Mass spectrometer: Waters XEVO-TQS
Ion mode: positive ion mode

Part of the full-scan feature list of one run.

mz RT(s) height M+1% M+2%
760.427 82 3.5e7 - -
760.491 82 3.2e7 - -
834.354 83 3.3e7 - -
686.499 83 3.3e7 - -
834.290 83 3.0e7 - -
757.355 83 2.9e7 - -
609.369 85 3.2e7 - -
831.410 85 3.1e7 - -
714.662 86 3.2e7 - -
612.377 86 3.2e7 - -
714.598 86 3.1e7 - -
714.726 87 3.4e7 - -
714.918 88 3.7e7 - -
612.249 88 3.4e7 - -
714.982 88 3.3e7 - -
487.685 90 5.0e7 - -
515.850 90 4.7e7 - -
459.775 91 5.4e7 - -
487.749 91 4.1e7 - -
388.336 91 3.4e7 - -
388.400 91 3.1e7 - -
388.464 91 3.0e7 - -
387.888 91 2.6e7 - -
331.555 93 3.7e7 - -
388.272 93 3.4e7 - -
388.080 93 3.3e7 - -
388.144 93 3.2e7 - -
326.433 93 3.1e7 - -
240.330 96 4.4e7 - -
240.074 96 4.2e7 - -
388.208 96 3.1e7 - -
141.866 96 2.3e7 - -
240.202 97 4.5e7 - -
240.266 97 4.5e7 - -
240.394 97 4.4e7 - -
362.666 97 4.3e7 - -
240.010 97 4.2e7 - -
239.946 97 4.0e7 - -
240.138 97 3.9e7 - -
239.882 97 3.7e7 - -
240.458 97 3.7e7 - -
240.522 97 3.0e7 - -
334.756 97 2.8e7 - -
362.730 97 2.7e7 - -
141.930 97 2.4e7 - -
326.177 97 2.1e7 - -
239.818 98 3.5e7 - -
239.754 98 2.7e7 - -
734.248 107 2.4e7 - -
327.138 111 4.0e7 - -
612.441 111 3.1e7 - -
709.221 112 3.9e7 - -
760.555 112 3.2e7 - -
750.762 112 3.2e7 - -
834.418 112 3.2e7 - -
831.346 112 3.1e7 - -
750.570 112 2.9e7 - -
751.274 112 2.8e7 - -
834.866 112 2.7e7 - -
761.259 112 2.7e7 - -
834.994 112 2.4e7 - -
761.323 112 2.3e7 - -
834.098 113 4.3e7 - -
831.410 113 4.3e7 - -
757.355 113 3.9e7 - -
834.290 113 3.7e7 - -
834.226 113 3.7e7 - -
750.890 113 3.7e7 - -
760.491 113 3.7e7 - -
750.954 113 3.6e7 - -
327.266 113 3.6e7 - -
751.018 113 3.6e7 - -
750.826 113 3.6e7 - -
712.486 113 3.3e7 - -
760.747 113 3.3e7 - -
760.811 113 3.3e7 - -
761.003 113 3.3e7 - -
750.634 113 3.2e7 - -
750.698 113 3.2e7 - -
760.939 113 3.1e7 - -
751.210 113 3.1e7 - -
834.802 113 2.9e7 - -
751.402 113 2.8e7 - -
750.506 113 2.7e7 - -
694.820 113 2.3e7 - -
834.162 114 4.3e7 - -
694.436 114 4.2e7 - -
686.691 114 3.6e7 - -
694.500 114 3.4e7 - -
760.683 114 3.4e7 - -
751.082 114 3.3e7 - -
751.146 114 3.2e7 - -
694.564 114 3.1e7 - -
686.947 114 3.0e7 - -
834.738 114 3.0e7 - -
751.338 114 2.6e7 - -
835.058 114 2.5e7 - -
694.884 114 2.4e7 - -
712.358 115 4.8e7 - -
687.075 115 3.3e7 - -
535.821 115 3.1e7 - -
535.693 115 2.7e7 - -
687.267 115 2.5e7 - -
536.269 115 2.4e7 - -
834.930 117 2.7e7 - -
714.790 119 3.8e7 - -
714.726 119 3.7e7 - -
714.854 119 3.7e7 - -
535.885 119 3.3e7 - -
714.470 119 3.2e7 - -
513.737 120 4.4e7 - -
515.850 120 4.0e7 - -
714.982 120 3.9e7 - -
715.046 120 3.6e7 - -
715.110 120 3.6e7 - -
535.949 120 3.3e7 - -
760.875 120 3.3e7 - -
687.011 120 3.2e7 - -
687.139 120 3.0e7 - -
487.621 121 5.1e7 - -
734.120 121 3.9e7 - -
712.422 121 3.8e7 - -
760.619 121 3.2e7 - -
694.628 121 3.1e7 - -
535.757 121 2.8e7 - -
487.685 122 4.4e7 - -
714.598 122 3.6e7 - -
487.749 122 3.5e7 - -
715.174 122 3.5e7 - -
734.184 122 3.3e7 - -
715.238 122 3.3e7 - -
733.992 125 4.5e7 - -
459.775 125 3.7e7 - -
834.354 125 3.5e7 - -
686.883 125 3.3e7 - -
692.259 125 3.2e7 - -
536.141 125 3.0e7 - -
535.629 125 2.8e7 - -
686.627 126 3.4e7 - -
750.698 126 2.8e7 - -
686.755 127 3.2e7 - -
714.918 128 3.8e7 - -
714.534 128 3.5e7 - -
714.662 128 3.5e7 - -
834.482 128 3.0e7 - -
715.302 128 2.9e7 - -
833.266 129 4.9e7 - -
834.034 129 4.9e7 - -
326.882 129 4.1e7 - -
326.818 129 4.0e7 - -
686.819 129 3.1e7 - -
326.433 131 3.3e7 - -
388.400 131 3.1e7 - -
388.336 131 3.1e7 - -
388.208 133 3.0e7 - -
362.666 134 3.9e7 - -
536.077 135 3.4e7 - -
331.555 136 4.3e7 - -
240.138 136 3.9e7 - -
240.394 136 3.6e7 - -
240.010 137 3.4e7 - -
239.946 138 3.3e7 - -
536.013 152 3.1e7 - -
760.619 153 3.1e7 - -
709.221 154 3.5e7 - -
612.441 155 3.0e7 - -
734.120 157 3.5e7 - -
686.627 157 3.1e7 - -
686.947 158 3.0e7 - -
834.290 159 3.1e7 - -
714.726 162 3.0e7 - -
239.946 163 3.2e7 - -
459.775 163 3.0e7 - -
535.757 165 3.3e7 - -
694.500 167 2.9e7 - -
734.184 175 3.2e7 - -
760.555 175 3.1e7 - -
714.662 176 3.7e7 - -
734.056 185 4.3e7 - -
240.330 185 3.8e7 - -
362.666 186 3.9e7 - -
487.685 186 3.5e7 - -
131.622 188 4.9e7 - -
686.563 188 3.8e7 - -
132.134 190 6.1e7 - -
131.878 190 5.9e7 - -
131.686 190 5.4e7 - -
132.262 191 6.2e7 - -
131.942 191 6.0e7 - -
823.857 191 5.3e7 - -
823.793 191 5.1e7 - -
824.049 191 4.9e7 - -
132.326 191 4.8e7 - -
824.113 191 4.5e7 - -
326.946 191 4.1e7 - -
132.070 192 6.2e7 - -
132.006 192 6.1e7 - -
131.750 192 6.0e7 - -
132.198 192 5.9e7 - -
823.921 192 5.4e7 - -
823.729 192 5.2e7 - -
823.985 192 5.0e7 - -
823.665 192 5.0e7 - -
131.814 193 6.0e7 - -
326.498 193 4.1e7 - -
487.685 195 3.8e7 - -
612.441 196 5.1e7 - -
240.330 196 4.5e7 - -
686.499 196 4.3e7 - -
327.202 198 3.9e7 - -
760.427 198 3.8e7 - -
536.397 199 4.6e7 - -
609.369 200 6.1e7 - -
334.692 200 4.7e7 - -
612.633 200 3.9e7 - -
535.949 201 6.7e7 - -
536.205 201 6.0e7 - -
535.693 201 5.8e7 - -
612.313 201 5.8e7 - -
612.377 201 5.6e7 - -
535.565 201 5.4e7 - -
536.269 201 5.4e7 - -
536.333 201 4.7e7 - -
612.505 201 4.6e7 - -
694.372 201 4.4e7 - -
536.525 201 4.3e7 - -
513.737 201 4.3e7 - -
612.569 201 3.9e7 - -
612.697 201 3.7e7 - -
536.141 202 6.4e7 - -
535.629 202 5.9e7 - -
760.363 202 4.3e7 - -
686.627 202 4.1e7 - -
240.266 202 4.0e7 - -
712.422 202 4.0e7 - -
240.010 202 3.9e7 - -
686.563 202 3.9e7 - -
536.077 203 6.6e7 - -
536.461 203 4.2e7 - -
362.666 203 3.9e7 - -
239.946 203 3.8e7 - -
535.885 204 7.0e7 - -
536.013 204 6.9e7 - -
535.821 204 6.7e7 - -
535.757 204 6.6e7 - -
535.501 204 4.7e7 - -
239.882 204 3.9e7 - -
240.074 206 4.4e7 - -
760.427 211 3.7e7 - -
714.790 216 1.3e8 - -
714.918 216 1.3e8 - -
714.726 216 1.3e8 - -
714.662 216 1.3e8 - -
714.598 216 1.3e8 - -
714.982 216 1.3e8 - -
714.854 216 1.3e8 - -
715.046 216 1.3e8 - -
714.534 217 1.3e8 - -
714.470 217 1.3e8 - -
715.110 217 1.3e8 - -
715.174 217 1.3e8 - -
715.238 217 1.3e8 - -
715.302 217 1.3e8 - -
715.366 217 1.3e8 - -
714.406 217 1.3e8 - -
715.430 217 1.2e8 - -
715.494 217 1.1e8 - -
715.750 217 1.0e8 - -
715.686 217 1.0e8 - -
715.558 217 1.0e8 - -
714.342 217 1.0e8 - -
715.622 217 1.0e8 - -
715.814 217 9.9e7 - -
715.878 217 9.3e7 - -
715.942 217 9.2e7 - -
716.006 217 9.1e7 - -
716.070 217 8.5e7 - -
716.134 217 8.4e7 - -
716.198 217 8.4e7 - -
716.262 217 7.0e7 - -
714.278 217 5.7e7 - -
716.326 217 5.1e7 - -
733.800 217 5.1e7 - -
733.864 217 5.0e7 - -
716.390 217 4.9e7 - -
733.672 217 4.8e7 - -
733.928 217 4.8e7 - -
733.992 217 4.3e7 - -
327.010 219 3.9e7 - -
240.202 219 3.5e7 - -
240.138 220 3.5e7 - -
513.737 227 3.7e7 - -
738.025 231 7.5e7 - -
737.833 231 7.0e7 - -
737.769 231 7.0e7 - -
738.153 231 6.8e7 - -
738.281 231 5.8e7 - -
737.961 232 8.0e7 - -
737.897 232 7.5e7 - -
738.089 232 7.1e7 - -
737.641 232 7.1e7 - -
737.705 232 6.7e7 - -
737.577 232 6.6e7 - -
738.217 232 6.1e7 - -
737.513 232 5.9e7 - -
737.449 232 5.1e7 - -
757.355 232 3.9e7 - -
327.202 235 4.1e7 - -
750.826 235 3.5e7 - -
712.422 236 3.9e7 - -
326.818 238 3.8e7 - -
750.954 238 3.6e7 - -
327.266 240 3.8e7 - -
760.491 244 3.8e7 - -
686.563 247 3.2e7 - -
612.377 249 3.5e7 - -
760.555 249 3.3e7 - -
686.627 254 3.4e7 - -
734.120 256 3.2e7 - -
686.691 256 3.1e7 - -
760.747 256 3.0e7 - -
734.184 259 3.0e7 - -
240.330 263 3.0e7 - -
535.885 266 3.2e7 - -
760.811 267 2.9e7 - -
240.266 273 3.3e7 - -
834.290 273 3.1e7 - -
327.266 274 3.4e7 - -
535.949 274 3.2e7 - -
760.555 275 2.9e7 - -
331.555 278 4.2e7 - -
240.330 278 3.2e7 - -
712.422 280 3.2e7 - -
612.377 280 3.2e7 - -
709.221 281 4.1e7 - -
686.883 284 3.1e7 - -
686.627 288 3.2e7 - -
240.394 288 3.1e7 - -
240.202 291 3.4e7 - -
327.202 292 3.8e7 - -
714.534 292 3.0e7 - -
834.354 298 3.1e7 - -
535.885 298 3.1e7 - -
760.555 303 3.1e7 - -
760.619 310 3.0e7 - -
612.441 311 3.2e7 - -
760.683 311 2.9e7 - -
834.290 312 3.2e7 - -
714.534 316 3.1e7 - -
535.949 318 3.1e7 - -
240.330 319 3.3e7 - -
536.013 320 3.1e7 - -
714.598 321 3.4e7 - -
240.074 324 3.3e7 - -
612.377 326 3.4e7 - -
834.290 326 3.1e7 - -
459.775 327 2.9e7 - -
240.010 329 3.2e7 - -
686.755 329 3.2e7 - -
487.685 330 3.5e7 - -
712.422 331 3.6e7 - -
240.394 331 3.3e7 - -
326.433 335 3.0e7 - -
686.883 336 2.9e7 - -
714.534 337 3.2e7 - -
686.691 345 3.5e7 - -
240.074 345 3.4e7 - -
535.949 351 2.9e7 - -
240.010 352 2.8e7 - -
240.138 355 3.3e7 - -
686.627 355 3.2e7 - -
760.875 355 3.1e7 - -
536.077 359 3.2e7 - -
760.683 359 3.1e7 - -
686.883 360 3.2e7 - -
535.821 361 3.0e7 - -
240.202 363 3.4e7 - -
760.555 363 3.0e7 - -
734.184 364 2.9e7 - -
240.074 366 3.3e7 - -
686.755 367 3.4e7 - -
686.947 367 3.0e7 - -
686.819 367 3.0e7 - -
535.949 370 3.4e7 - -
734.120 370 3.3e7 - -
709.221 377 3.8e7 - -
760.683 379 3.0e7 - -
760.555 379 3.0e7 - -
686.627 380 3.1e7 - -
327.266 384 3.4e7 - -
536.013 385 3.2e7 - -
535.885 388 3.4e7 - -
834.290 390 3.3e7 - -
240.394 391 3.0e7 - -
331.555 393 4.6e7 - -
686.755 393 3.1e7 - -
686.627 393 3.0e7 - -
240.202 396 3.4e7 - -
240.266 396 3.4e7 - -
487.685 396 3.2e7 - -
